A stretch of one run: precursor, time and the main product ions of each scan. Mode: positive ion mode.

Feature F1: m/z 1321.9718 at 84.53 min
1304.3787 = 999
1303.4052 = 344
1261.6984 = 304
1240.2371 = 250
1093.9443 = 176
1118.5238 = 153
1199.4829 = 144
359.2277 = 141
1264.2460 = 136
1263.3618 = 132
1285.4868 = 131
1270.5682 = 129
1305.3175 = 116
796.7302 = 110
929.9279 = 108
989.6803 = 108
939.9325 = 102
956.5295 = 102

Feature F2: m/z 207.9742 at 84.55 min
191.1409 = 999
166.0383 = 839
165.1748 = 643
190.1625 = 437
148.1147 = 351
151.1079 = 344
152.0078 = 344
124.1066 = 289
180.1259 = 278
189.2094 = 195
148.9970 = 180
123.1272 = 169
125.1362 = 166
110.0704 = 115
162.1792 = 111
163.1270 = 106
138.1390 = 96
126.0316 = 93

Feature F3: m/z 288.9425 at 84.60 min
104.9918 = 999
106.0856 = 372
227.1997 = 203
172.9707 = 83
174.9140 = 76
228.2037 = 35
229.0337 = 20

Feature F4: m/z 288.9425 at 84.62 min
106.0076 = 999
104.9126 = 904
271.2542 = 793
229.1120 = 322
227.2079 = 293
88.0808 = 216
230.9655 = 212
270.2285 = 167
247.1150 = 162
243.1881 = 130
230.0993 = 128
245.1760 = 123
272.1840 = 96
228.1938 = 95
177.0794 = 89
106.9417 = 87
207.0555 = 79
246.2253 = 75

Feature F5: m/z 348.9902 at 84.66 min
331.2407 = 999
267.0106 = 391
289.2389 = 251
291.1929 = 229
273.1087 = 139
340.2359 = 136
330.3770 = 101
332.1738 = 97
307.1522 = 90
123.0603 = 87
187.0345 = 83
308.0849 = 82
306.0751 = 69
261.2326 = 65
305.2663 = 58
287.1851 = 58
303.3168 = 57
233.0892 = 57

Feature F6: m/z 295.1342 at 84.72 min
277.1601 = 999
237.0762 = 280
235.0554 = 211
278.2608 = 155
259.2400 = 144
178.9077 = 135
253.1556 = 119
207.1486 = 91
267.1638 = 87
123.0619 = 67
276.2891 = 58
249.2184 = 55
251.1089 = 54
239.1812 = 50
137.0334 = 48
236.0613 = 45
221.1256 = 38
157.1239 = 36

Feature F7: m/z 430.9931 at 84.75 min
98.9836 = 999
311.2934 = 817
104.9918 = 555
208.9524 = 289
210.9491 = 154
312.2961 = 142
343.0161 = 77
369.2684 = 42
184.9844 = 40
361.0281 = 37
316.9283 = 35
352.1208 = 34
251.9998 = 33
93.9796 = 25

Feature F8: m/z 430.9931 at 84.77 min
311.3874 = 999
320.9607 = 791
413.4251 = 629
318.9880 = 601
349.0834 = 442
371.2531 = 320
373.1931 = 281
237.0948 = 277
312.2958 = 253
412.4585 = 249
343.0877 = 197
346.1857 = 137
395.3153 = 130
370.3249 = 120
209.0360 = 119
422.0622 = 117
269.1689 = 115
104.9439 = 109

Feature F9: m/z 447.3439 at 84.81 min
289.1025 = 999
141.0554 = 873
307.1634 = 370
85.0196 = 267
99.0261 = 183
148.9550 = 84
429.3735 = 77
387.0716 = 39
389.2269 = 31
431.2422 = 28
430.4451 = 27

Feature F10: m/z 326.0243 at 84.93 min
266.9858 = 999
224.9782 = 514
223.9940 = 287
267.0101 = 197
98.9837 = 142
249.9734 = 139
266.0047 = 123
267.9923 = 83
174.9918 = 33
233.0363 = 32
163.0340 = 31

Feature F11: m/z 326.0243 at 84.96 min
267.0485 = 999
309.2597 = 347
250.9855 = 312
245.0364 = 124
308.3738 = 110
197.0964 = 104
285.2316 = 94
310.3010 = 81
283.1950 = 68
174.9642 = 68
253.2261 = 65
177.0845 = 59
137.0912 = 58
269.1802 = 55
291.2290 = 52
268.1895 = 47
132.9980 = 41
221.1823 = 39

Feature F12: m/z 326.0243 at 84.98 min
266.0402 = 999
308.2663 = 376
307.2940 = 258
267.0333 = 250
309.3569 = 149
265.1166 = 101
263.1976 = 71
268.1968 = 68
290.3178 = 55
284.0964 = 53
244.1152 = 44
281.2740 = 42
181.1450 = 41
291.1541 = 37
282.9896 = 30
253.2648 = 29
240.9471 = 29
251.0669 = 28

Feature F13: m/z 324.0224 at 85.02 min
264.0419 = 999
306.2298 = 965
305.2015 = 889
265.0268 = 678
307.2822 = 326
239.0397 = 238
178.9272 = 237
281.1626 = 205
266.1010 = 164
288.3190 = 153
278.2624 = 137
296.1901 = 125
180.0383 = 125
282.2143 = 102
277.2571 = 102
236.2807 = 95
267.2448 = 92
261.3260 = 90

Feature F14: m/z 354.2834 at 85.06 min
102.9898 = 999
175.0093 = 575
337.2428 = 331
336.2338 = 235
294.0587 = 96
295.1190 = 49
296.1916 = 39
267.1529 = 37
268.8915 = 36
272.9258 = 32
312.1276 = 24
297.1192 = 23
318.2433 = 23
272.1273 = 22
174.0769 = 22

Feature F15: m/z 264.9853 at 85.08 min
222.9759 = 999
264.9860 = 793
223.9774 = 311
221.9918 = 80
224.9784 = 51
247.9712 = 30
247.2406 = 28

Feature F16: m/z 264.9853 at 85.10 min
247.1954 = 999
205.0829 = 125
246.1295 = 120
163.1076 = 106
151.0981 = 88
149.0522 = 82
207.0855 = 77
229.1147 = 74
181.0778 = 70
80.9491 = 56
248.2408 = 53
177.0385 = 52
223.0850 = 50
209.1742 = 49
104.9708 = 49
123.0192 = 48
155.1246 = 46
165.0839 = 46

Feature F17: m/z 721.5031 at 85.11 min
184.0726 = 999
400.9934 = 129
185.0760 = 70
669.0820 = 56
596.3181 = 56
665.2360 = 56
619.7302 = 53
120.1173 = 50
693.0010 = 50
183.0849 = 48
109.0087 = 47

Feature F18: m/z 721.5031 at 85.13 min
703.5512 = 999
661.5726 = 602
663.6348 = 396
704.7366 = 327
184.0881 = 223
639.4377 = 175
662.8346 = 138
640.2773 = 127
686.4902 = 127
636.2486 = 125
660.9535 = 122
678.5254 = 117
597.5809 = 113
677.7384 = 109
677.0773 = 107
637.1753 = 92
537.4460 = 91
561.3428 = 90

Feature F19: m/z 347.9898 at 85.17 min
331.2550 = 999
330.3423 = 900
288.1455 = 790
263.1140 = 462
290.0858 = 412
303.3369 = 288
304.2836 = 274
273.8867 = 261
287.1683 = 153
302.2964 = 141
291.2046 = 139
233.2833 = 135
244.2039 = 133
306.2359 = 129
245.1095 = 118
306.9325 = 111
109.1178 = 110
305.3705 = 102

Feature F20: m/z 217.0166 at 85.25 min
157.0228 = 999
173.0230 = 703
199.1061 = 430
155.0717 = 418
175.0833 = 175
198.1495 = 127
111.0775 = 105
115.0465 = 101
176.0161 = 75
59.0661 = 71
158.0186 = 58
161.0687 = 50
173.9584 = 50
114.1121 = 50
159.0325 = 48
199.9991 = 28
129.0718 = 23
108.9041 = 23

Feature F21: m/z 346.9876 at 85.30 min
104.9918 = 999
286.9806 = 424
285.1787 = 274
123.0801 = 262
287.0291 = 203
319.2984 = 197
110.0443 = 176
92.9409 = 172
95.0844 = 169
329.2530 = 164

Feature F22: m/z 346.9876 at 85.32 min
329.2335 = 999
287.1527 = 260
289.1273 = 240
264.9699 = 185
301.2507 = 169
187.0008 = 145
163.1560 = 140
305.0704 = 119
175.1259 = 101
311.3770 = 93
262.0605 = 84
195.0835 = 77
285.2990 = 76
330.2421 = 75
251.2697 = 67
245.0426 = 64
303.2139 = 60
189.1816 = 57

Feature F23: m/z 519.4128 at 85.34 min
501.3936 = 999
502.3887 = 414
459.3045 = 409
461.2097 = 345
437.1248 = 157
445.3176 = 142
460.1829 = 141
477.2527 = 116
435.0551 = 101
483.3192 = 100
438.1238 = 99
510.9030 = 94
434.0457 = 90
473.4229 = 87
431.2956 = 79
432.5277 = 69
503.3637 = 68
457.3436 = 62

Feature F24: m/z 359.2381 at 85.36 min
359.2391 = 999
341.1412 = 675
299.0554 = 237
301.1437 = 132
317.0639 = 130
342.2308 = 120
300.0664 = 117
271.1255 = 114
324.2197 = 89
276.8443 = 87
205.1018 = 86
179.0049 = 80
285.1408 = 77
274.0711 = 75
239.0488 = 72
323.2372 = 72
313.1919 = 65
302.0490 = 62

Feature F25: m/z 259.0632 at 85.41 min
217.0751 = 999
241.1270 = 686
156.9481 = 375
177.0673 = 244
240.1937 = 236
216.1715 = 220
242.2745 = 211
201.0946 = 194
213.1572 = 163
171.1206 = 103
231.2657 = 87
200.1160 = 85
163.0686 = 78
199.1346 = 75
174.0711 = 64
161.0648 = 60
123.1064 = 56
218.0282 = 52

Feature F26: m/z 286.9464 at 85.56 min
104.9917 = 999
177.0669 = 114
205.0433 = 26
204.9561 = 25

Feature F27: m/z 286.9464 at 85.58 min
105.0229 = 999
269.1678 = 378
229.0535 = 210
205.1333 = 170
268.2999 = 160
270.2300 = 146
227.1533 = 98
213.2032 = 90
244.1325 = 86
245.1136 = 75
177.0633 = 62
226.1783 = 61
137.0504 = 45
203.0205 = 44
197.1212 = 42
210.1666 = 42
259.2286 = 36
241.2223 = 35

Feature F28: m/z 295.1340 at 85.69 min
179.0261 = 999
137.9995 = 592
277.2104 = 581
277.1368 = 476
237.0577 = 448
207.0991 = 429
178.9735 = 373
235.1285 = 341
123.0802 = 337
237.1096 = 322
161.9996 = 240
186.0906 = 194
123.0421 = 188
214.0901 = 187
263.7576 = 180
90.1198 = 179
150.1280 = 164
150.1893 = 158

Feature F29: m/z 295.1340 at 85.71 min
277.1644 = 999
237.0703 = 266
235.0855 = 207
259.0873 = 175
278.2540 = 157
178.9471 = 127
267.1669 = 113
137.1596 = 87
123.1207 = 76
207.0052 = 64
177.0704 = 61
236.1340 = 59
249.1525 = 55
251.1323 = 55
149.1273 = 50
221.0493 = 49
239.1528 = 48
225.1534 = 44

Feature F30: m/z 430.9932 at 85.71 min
98.9837 = 999
311.2932 = 661
104.9918 = 508
208.9528 = 250
312.2964 = 160
210.9497 = 142
343.0136 = 79
316.9251 = 51
361.0241 = 32
106.0252 = 29
342.0301 = 28
326.8258 = 28
400.0521 = 28
389.9413 = 25
102.0589 = 25
326.0688 = 25
400.8236 = 24
303.8532 = 23

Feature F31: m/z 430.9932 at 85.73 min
320.9645 = 999
413.3574 = 790
311.3196 = 755
349.0321 = 746
318.8887 = 521
373.1371 = 392
343.0769 = 312
312.3448 = 280
371.1734 = 277
104.9461 = 238
412.4324 = 172
209.0109 = 161
237.0693 = 145
388.2934 = 145
369.3589 = 113
259.1349 = 108
372.0796 = 108
387.1895 = 92

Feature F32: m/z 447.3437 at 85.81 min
289.0321 = 999
141.0014 = 824
307.1304 = 398
85.0167 = 282
99.0094 = 195
447.3447 = 114
148.9231 = 82
429.3548 = 68
431.1314 = 44
387.2253 = 29
83.0201 = 20

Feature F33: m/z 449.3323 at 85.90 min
266.9878 = 999
150.0259 = 873
149.0231 = 858
179.0260 = 617
389.2277 = 574
104.9913 = 516
138.0025 = 477
95.0769 = 451
293.8828 = 394
355.7041 = 379
361.8979 = 373
95.8543 = 336
91.0368 = 321
303.0415 = 320

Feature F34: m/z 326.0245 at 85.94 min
266.9858 = 999
224.9782 = 533
223.9940 = 297
267.0098 = 222
98.9837 = 132
266.0049 = 122
249.9733 = 119
267.9923 = 84
163.0343 = 41
233.0361 = 39
174.9917 = 33
245.1474 = 20

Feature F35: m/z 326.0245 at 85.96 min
266.9801 = 999
250.9586 = 363
309.1753 = 255
245.0593 = 110
197.0052 = 97
308.2289 = 88
269.1417 = 80
183.0483 = 72
253.2179 = 67
310.2831 = 58
174.9866 = 53
265.9778 = 49
177.0623 = 45
239.1407 = 43
123.0218 = 42
283.2180 = 41
133.0909 = 35
221.0459 = 33

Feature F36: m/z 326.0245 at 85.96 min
266.9885 = 999
266.0051 = 456
224.9782 = 175
223.9775 = 36
222.9934 = 23
265.0039 = 22

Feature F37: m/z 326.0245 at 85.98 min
265.9756 = 999
308.2307 = 483
266.9555 = 352
307.2367 = 216
265.0791 = 93
309.2479 = 92
263.1703 = 61
283.1360 = 51
284.1483 = 50
269.2470 = 42
233.1930 = 40
268.0035 = 40
280.3032 = 40
181.0569 = 40
193.1285 = 38
252.2139 = 38
194.1553 = 33
209.0451 = 29

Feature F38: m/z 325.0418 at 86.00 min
307.2047 = 999
264.9803 = 978
266.0432 = 330
267.0731 = 256
306.2433 = 218
289.3304 = 108
242.9919 = 100
264.0673 = 86
279.2348 = 84
308.2617 = 80
181.0396 = 79
251.1585 = 79
283.1317 = 74
263.1599 = 69
237.1397 = 66
211.1521 = 66
137.0836 = 57
282.2761 = 56

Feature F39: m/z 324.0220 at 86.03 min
264.9863 = 999
222.9759 = 576
264.0025 = 385
238.9991 = 45

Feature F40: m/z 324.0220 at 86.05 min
306.2809 = 999
264.0544 = 786
305.2924 = 515
264.9836 = 511
307.2318 = 469
266.1344 = 400
263.2037 = 221
239.0239 = 198
296.3695 = 139
282.1915 = 134
179.0627 = 126
278.3097 = 118
236.2423 = 114
180.0700 = 113
262.2549 = 105
281.2526 = 103
235.2071 = 101
209.1846 = 77

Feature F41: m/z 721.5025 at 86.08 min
184.0727 = 999
400.9946 = 134
185.0763 = 84
376.2623 = 70
243.2068 = 56
381.7836 = 55
235.1641 = 53
576.0222 = 53
557.3964 = 53
298.7122 = 53
229.7422 = 51
517.0997 = 50

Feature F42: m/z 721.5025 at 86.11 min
703.4973 = 999
661.4244 = 720
704.5459 = 400
639.0995 = 303
662.6846 = 301
663.5309 = 285
636.2604 = 281
184.0688 = 225
677.6367 = 213
637.1382 = 165
640.0604 = 157
686.6133 = 154
679.7529 = 139
469.4573 = 134
597.5590 = 134
635.4625 = 130
485.4135 = 129
647.3666 = 129

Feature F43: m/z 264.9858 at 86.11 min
222.9761 = 999
264.9863 = 578
223.9776 = 317
221.9922 = 77
224.9785 = 51
247.9714 = 24
247.2412 = 23

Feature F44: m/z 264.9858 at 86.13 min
247.1807 = 999
246.1461 = 124
205.2017 = 122
219.1204 = 90
223.2188 = 83
207.1179 = 78
149.0861 = 69
137.0649 = 67
229.2140 = 66
177.1965 = 62
222.2156 = 58
123.0935 = 52
151.1866 = 51
206.1389 = 50
125.1390 = 49
109.0727 = 48
163.1550 = 48
81.0871 = 48

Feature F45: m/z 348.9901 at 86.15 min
331.2386 = 999
267.0054 = 339
289.1356 = 311
303.3157 = 195
291.2006 = 137
330.3448 = 118
186.9655 = 112
277.2324 = 111
177.1095 = 106
305.1624 = 98
247.0992 = 98
287.2378 = 96
195.0941 = 89
313.3459 = 89
321.2272 = 88
261.1833 = 84
340.2581 = 71
307.2267 = 66

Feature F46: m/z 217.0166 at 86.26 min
157.0367 = 999
199.0767 = 457
155.0450 = 382
173.0693 = 327
157.8269 = 90
115.0702 = 73
189.1355 = 61
111.0700 = 55
198.0909 = 51
171.1258 = 46
174.1649 = 42
135.0241 = 42
174.9690 = 41
129.0026 = 40
133.0929 = 36
155.8999 = 29
147.1063 = 27
176.0047 = 26

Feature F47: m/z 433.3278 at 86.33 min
268.9594 = 999
433.3251 = 990
415.4187 = 930
320.8947 = 612
275.0724 = 504
289.1293 = 466
416.2785 = 444
141.0851 = 399
373.1006 = 355
322.8761 = 313
126.9995 = 306
85.0584 = 261
350.9924 = 245
375.2264 = 235
293.1847 = 230
307.1668 = 198
349.1403 = 140
238.9870 = 119

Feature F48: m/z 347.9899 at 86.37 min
330.2770 = 999
288.1489 = 859
263.1027 = 472
331.2141 = 397
260.2580 = 333
291.3027 = 330
306.2020 = 312
289.1543 = 187
313.3746 = 174
209.1976 = 166
177.0998 = 144
285.0898 = 138
259.0345 = 127
320.3765 = 126
272.3032 = 123
265.2903 = 107
211.1289 = 104
266.0856 = 103

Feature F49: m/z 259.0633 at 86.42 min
216.9978 = 999
156.9422 = 629
241.2326 = 562
199.1689 = 251
242.1618 = 239
177.0746 = 165
216.0347 = 134
185.1426 = 129
200.9203 = 121
230.8747 = 114
198.0102 = 111
215.1601 = 107
240.3007 = 83
223.0568 = 69
203.1199 = 64
213.2072 = 63
171.1143 = 52
202.1429 = 52

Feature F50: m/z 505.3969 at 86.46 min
487.5376 = 999
445.2362 = 348
488.4496 = 342
496.9060 = 304
423.1086 = 242
447.2908 = 195
443.4939 = 135
431.3006 = 125
421.1933 = 103
417.2702 = 99
461.4753 = 80
446.3085 = 77
424.1993 = 75
389.2837 = 67
341.2368 = 64
391.3476 = 63
403.3365 = 58
335.2340 = 56

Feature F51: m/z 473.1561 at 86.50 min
417.2176 = 999
195.0353 = 820
237.0820 = 668
361.1569 = 313
104.9918 = 131
116.9670 = 106
296.9423 = 101
103.0751 = 89
227.0400 = 70
141.1025 = 54
388.3105 = 52
385.1763 = 49
454.3765 = 48
320.9616 = 47
229.9331 = 46
280.3096 = 43
237.1422 = 42
273.9729 = 37

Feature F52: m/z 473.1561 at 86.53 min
237.0550 = 999
417.2899 = 838
455.4774 = 262
413.0471 = 194
391.1514 = 140
195.0518 = 127
388.2388 = 90
415.2653 = 88
456.3817 = 81
454.5267 = 79
399.3567 = 54
385.3272 = 52
389.1610 = 49
311.3132 = 43
437.3885 = 43
429.2507 = 40
464.8949 = 40
443.7160 = 39

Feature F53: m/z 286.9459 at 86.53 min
104.9918 = 999
177.0669 = 128
204.9557 = 24
205.0446 = 24

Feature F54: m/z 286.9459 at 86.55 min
104.9124 = 999
269.1719 = 461
228.9622 = 192
227.0209 = 168
205.0306 = 157
268.3092 = 94
244.1635 = 78
195.0364 = 78
154.9959 = 78
270.1091 = 75
203.0782 = 65
177.0455 = 62
213.1494 = 61
243.1434 = 60
226.2629 = 57
244.8899 = 56
215.8634 = 53
241.1654 = 52

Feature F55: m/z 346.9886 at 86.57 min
329.2231 = 999
265.0292 = 350
287.1964 = 349
289.1451 = 253
301.2823 = 195
259.1740 = 177
262.0751 = 168
305.1448 = 157
186.9993 = 144
319.2034 = 137
207.0407 = 104
285.1179 = 84
311.1635 = 79
205.1857 = 78
330.3250 = 77
290.2846 = 75
251.0398 = 73
133.0599 = 67

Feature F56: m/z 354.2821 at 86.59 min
102.9989 = 999
175.0401 = 445
337.1700 = 276
336.2092 = 225
294.0615 = 53
269.1072 = 44
297.0866 = 35
296.1907 = 32
267.0606 = 29
272.0377 = 23
295.1341 = 23

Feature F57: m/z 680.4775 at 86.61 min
662.6489 = 999
663.5250 = 749
622.4724 = 401
620.5150 = 274
624.5462 = 272
644.4240 = 194
623.5541 = 185
599.2421 = 176
595.2114 = 151
636.4080 = 149
598.2280 = 140
621.3207 = 137
497.2742 = 137
637.3358 = 111
305.2827 = 99
409.1601 = 97
595.8816 = 92
593.4279 = 83

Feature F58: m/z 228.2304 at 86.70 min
210.2016 = 999
211.1452 = 513
128.0885 = 501
168.0731 = 499
186.9635 = 343
170.1168 = 339
171.1333 = 231
186.1727 = 213
182.2011 = 162
193.1679 = 106
185.1778 = 104
114.1460 = 99
192.2320 = 89
116.0413 = 67
144.0616 = 62
199.9167 = 53
58.0364 = 53
112.1370 = 53

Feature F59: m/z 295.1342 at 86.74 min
277.1667 = 999
237.0748 = 361
235.1416 = 230
179.0060 = 229
278.1005 = 189
221.0831 = 184
249.2128 = 143
207.1471 = 122
123.0626 = 111
259.1859 = 89
253.0900 = 68
236.2826 = 61
193.0781 = 59
181.0756 = 55
177.1430 = 50
157.0288 = 49
97.0781 = 48
239.1607 = 48

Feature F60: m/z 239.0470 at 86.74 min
196.0390 = 999
116.9675 = 911
138.0000 = 528
197.0401 = 524
195.0355 = 433
179.0265 = 412
117.9709 = 403
180.9944 = 310
161.9998 = 210
182.1534 = 144
222.1845 = 59
196.1689 = 48
134.9782 = 47
138.9843 = 36
221.2005 = 31
156.0107 = 28
138.1273 = 26
180.0106 = 26

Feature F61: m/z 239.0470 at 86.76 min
178.9936 = 999
196.0425 = 704
197.0658 = 517
221.1764 = 460
195.0308 = 306
182.2065 = 103
222.2437 = 96
181.1294 = 90
133.1148 = 51
178.0486 = 44
177.1779 = 43
124.1198 = 41
193.2012 = 37
203.2268 = 28
220.1970 = 27
151.0814 = 26
123.0960 = 24
211.1709 = 21

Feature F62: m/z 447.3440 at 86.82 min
289.0325 = 999
141.0096 = 838
307.1383 = 372
85.0422 = 285
99.0068 = 236
429.3341 = 95
148.9899 = 81
431.1759 = 41
387.1128 = 36
389.2636 = 23
83.0990 = 20

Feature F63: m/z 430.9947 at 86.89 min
98.9836 = 999
311.2933 = 923
104.9918 = 385
312.2968 = 157
208.9523 = 106
210.9486 = 71
343.0130 = 60
344.6792 = 40
413.2672 = 34
95.0847 = 28
285.8892 = 27
149.0478 = 27
148.1172 = 25
91.8882 = 25
239.8461 = 25
346.1544 = 23
102.9938 = 22

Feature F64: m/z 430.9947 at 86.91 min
311.2537 = 999
320.8948 = 956
413.3636 = 777
349.0858 = 533
318.9031 = 445
342.9147 = 400
371.1845 = 303
373.1820 = 270
412.4682 = 233
104.9630 = 228
414.1898 = 228
312.3154 = 190
237.1356 = 130
346.1140 = 128
208.9782 = 123
372.2667 = 112
211.0298 = 108
370.3355 = 92

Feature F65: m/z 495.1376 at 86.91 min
259.0640 = 999
439.2019 = 395
383.1394 = 130

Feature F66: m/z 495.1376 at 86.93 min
259.0561 = 999
439.2401 = 790
477.4084 = 175
435.2944 = 86
476.4799 = 80
413.2408 = 73
437.3428 = 49
410.0900 = 40
383.2740 = 39
459.4429 = 28
478.4962 = 28

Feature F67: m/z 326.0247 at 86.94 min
266.9860 = 999
224.9782 = 495
223.9941 = 275
267.0107 = 176
266.0049 = 136
98.9836 = 131
249.9734 = 125
267.9918 = 67
233.0356 = 45
174.9920 = 35
163.0339 = 34
153.0692 = 24
253.1416 = 22

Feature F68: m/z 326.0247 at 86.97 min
266.9939 = 999
250.9432 = 321
309.2240 = 238
245.0871 = 124
197.0872 = 100
310.2674 = 73
253.1289 = 73
285.2241 = 68
269.1577 = 67
137.0808 = 64
308.2304 = 62
177.1124 = 54
133.0766 = 49
249.2821 = 40
183.0232 = 40
291.2434 = 38
123.0357 = 38
165.0496 = 35

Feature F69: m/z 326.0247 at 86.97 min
266.9884 = 999
266.0052 = 424
224.9782 = 170
223.9776 = 42
265.0042 = 27
222.9930 = 22

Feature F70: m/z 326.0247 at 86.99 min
265.9509 = 999
308.2160 = 442
307.2234 = 251
267.0080 = 245
309.2017 = 132
265.0108 = 74
269.1603 = 51
268.0506 = 44
280.2095 = 40
252.1608 = 38
298.0760 = 36
196.8412 = 34
237.1095 = 34
244.1143 = 33
253.1672 = 32
291.0703 = 32
263.2405 = 31
194.1160 = 31

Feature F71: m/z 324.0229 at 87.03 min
306.2267 = 999
264.0495 = 658
265.0927 = 639
305.2368 = 429
307.2623 = 297
266.0887 = 275
239.0989 = 202
263.1608 = 198
180.0578 = 127
209.1212 = 113
282.1220 = 107
165.0867 = 97
261.0967 = 91
179.0935 = 90
181.0126 = 85
249.1847 = 84
280.2698 = 80
250.2417 = 76

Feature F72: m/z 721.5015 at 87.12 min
661.4357 = 999
703.6866 = 951
663.4015 = 304
702.6733 = 284
639.1868 = 250
704.6675 = 229
183.9748 = 215
636.3099 = 209
597.6166 = 171
637.2404 = 148
685.6373 = 146
465.2817 = 135
678.5848 = 130
547.5258 = 117
647.3456 = 108
580.9674 = 107
635.3650 = 106
485.3844 = 100

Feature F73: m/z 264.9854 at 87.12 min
222.9758 = 999
264.9859 = 601
223.9773 = 359
221.9920 = 74
224.9780 = 60
247.2407 = 22

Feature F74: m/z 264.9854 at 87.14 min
247.1887 = 999
205.1429 = 132
246.2127 = 124
219.2218 = 124
207.0537 = 114
206.2478 = 91
137.0908 = 88
177.1375 = 75
123.0133 = 68
95.0867 = 66
81.0452 = 65
229.0000 = 63
223.1393 = 61
222.1606 = 59
151.1139 = 53
248.2813 = 53
135.1199 = 51
204.1560 = 48

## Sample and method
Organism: Homo sapiens
Mass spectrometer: LTQ Orbitrap Velos
Preparation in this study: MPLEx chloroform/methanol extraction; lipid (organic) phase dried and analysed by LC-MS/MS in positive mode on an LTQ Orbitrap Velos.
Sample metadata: material: Calu-3 2B4 cells; time: 0 hours; method: lipidomics, positive mode; treatment: MERS-CoV delta35 mutant infection
Dataset: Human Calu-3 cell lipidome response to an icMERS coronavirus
